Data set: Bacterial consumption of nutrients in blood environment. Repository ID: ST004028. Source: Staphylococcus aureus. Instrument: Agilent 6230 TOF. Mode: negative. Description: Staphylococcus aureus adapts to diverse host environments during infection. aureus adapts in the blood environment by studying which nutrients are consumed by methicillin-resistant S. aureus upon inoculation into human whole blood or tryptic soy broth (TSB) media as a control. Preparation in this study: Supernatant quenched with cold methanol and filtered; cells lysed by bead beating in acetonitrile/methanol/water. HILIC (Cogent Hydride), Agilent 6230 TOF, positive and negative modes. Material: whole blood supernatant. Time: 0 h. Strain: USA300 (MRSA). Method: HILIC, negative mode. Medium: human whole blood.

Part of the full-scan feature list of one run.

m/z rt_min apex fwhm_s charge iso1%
1065.920 5.56 1.5e4 28 - -
1133.802 5.56 8.4e3 75 - -
1167.292 5.56 7.5e3 33 - -
554.903 5.56 7.2e3 84 - -
170.943 5.56 7.0e3 11 - -
1127.785 5.56 6.3e3 86 - -
1155.466 5.56 6.2e3 49 - -
690.877 5.58 3.1e4 81 1 17
758.865 5.58 3.0e4 80 - -
826.852 5.58 2.8e4 79 - -
861.851 5.58 1.2e4 80 - -
997.827 5.58 8.9e3 76 - -
1153.794 5.58 7.1e3 79 - -
827.356 5.59 9.9e3 78 - -
929.337 5.61 9.3e3 76 - -
1132.795 5.63 3.1e4 77 - -
1098.803 5.63 1.9e4 77 - -
657.386 5.63 9.8e3 34 - -
1031.319 5.63 8.2e3 77 - -
622.890 5.64 2.7e4 80 - -
894.840 5.64 2.6e4 78 1 21
1030.815 5.64 2.0e4 79 - -
589.900 5.64 1.9e4 88 1 44
1064.807 5.66 3.7e4 78 - -
1166.790 5.66 1.7e4 77 - -
983.823 5.66 6.6e3 79 - -
1065.307 5.68 9.7e3 33 - -
895.344 5.68 9.3e3 78 - -
1025.805 5.68 7.3e3 85 - -
1017.817 5.68 6.6e3 50 - -
861.349 5.69 1.0e4 79 - -
997.324 5.69 9.0e3 78 - -
963.331 5.69 8.7e3 77 - -
726.877 5.69 6.2e3 85 - -
759.370 5.71 1.0e4 78 - -
929.839 5.73 1.1e4 82 1 34
793.362 5.73 1.0e4 77 2 151
691.382 5.74 9.6e3 78 - -
1038.000 5.74 7.8e3 27 - -
725.375 5.76 1.1e4 74 - -
118.049 5.78 8.7e3 30 - -
661.948 5.78 6.5e3 26 - -
915.835 5.79 7.0e3 81 - -
593.961 5.79 6.5e3 21 - -
632.320 5.81 6.4e3 18 - -
729.937 5.83 6.8e3 25 - -
1021.607 5.84 9.7e3 18 - -
254.024 5.84 8.3e3 24 - -
540.329 5.86 1.4e4 15 - -
218.949 5.88 1.8e4 16 - -
676.304 5.88 1.2e4 15 1 32
608.316 5.88 9.3e3 17 - -
564.331 5.88 7.5e3 15 1 45
1016.238 5.88 6.7e3 17 - -
812.279 5.89 9.4e3 14 1 41
1152.210 5.89 6.8e3 15 1 42
1099.308 5.91 8.1e3 66 - -
880.266 5.91 7.2e3 17 - -
453.925 5.93 1.3e4 95 - -
541.333 5.96 6.1e3 17 - -
111.857 6.01 7.4e3 11 - -
1035.805 6.03 9.4e3 15 - -
1065.314 6.06 7.7e3 47 - -
404.266 6.08 7.2e3 78 - -
1038.014 6.08 7.2e3 16 - -
1133.298 6.09 7.5e3 75 - -
861.357 6.13 8.0e3 13 - -
808.855 6.13 6.8e3 12 - -
317.950 6.14 1.0e4 107 - -
657.389 6.14 9.4e3 52 - -
116.926 6.14 7.6e3 55 - -
647.931 6.18 8.3e3 32 - -
240.008 6.18 6.8e3 32 - -
783.904 6.19 7.5e3 29 - -
715.917 6.19 7.5e3 27 - -
658.889 6.21 6.9e3 82 - -
511.957 6.21 6.2e3 29 - -
237.085 6.23 1.5e4 62 - -
133.922 6.23 9.6e3 78 - -
104.033 6.23 8.8e3 26 - -
579.944 6.23 7.5e3 27 - -
281.036 6.24 1.1e4 30 - -
700.306 6.24 7.6e3 11 - -
632.317 6.24 6.8e3 14 - -
172.020 6.26 1.2e4 25 - -
1021.655 6.26 9.6e3 14 - -
212.963 6.26 9.0e3 38 - -
564.331 6.26 8.7e3 14 - -
339.231 6.28 2.0e4 55 - -
213.047 6.28 1.4e4 30 - -
349.023 6.28 8.8e3 31 - -
240.085 6.28 7.9e3 48 - -
126.987 6.28 6.4e3 18 - -
218.953 6.29 1.8e4 15 - -
540.329 6.29 1.5e4 13 - -
145.058 6.29 1.1e4 34 - -
910.874 6.29 7.1e3 28 - -
745.867 6.29 6.4e3 82 - -
608.316 6.31 1.2e4 14 1 32
484.998 6.31 1.1e4 29 - -
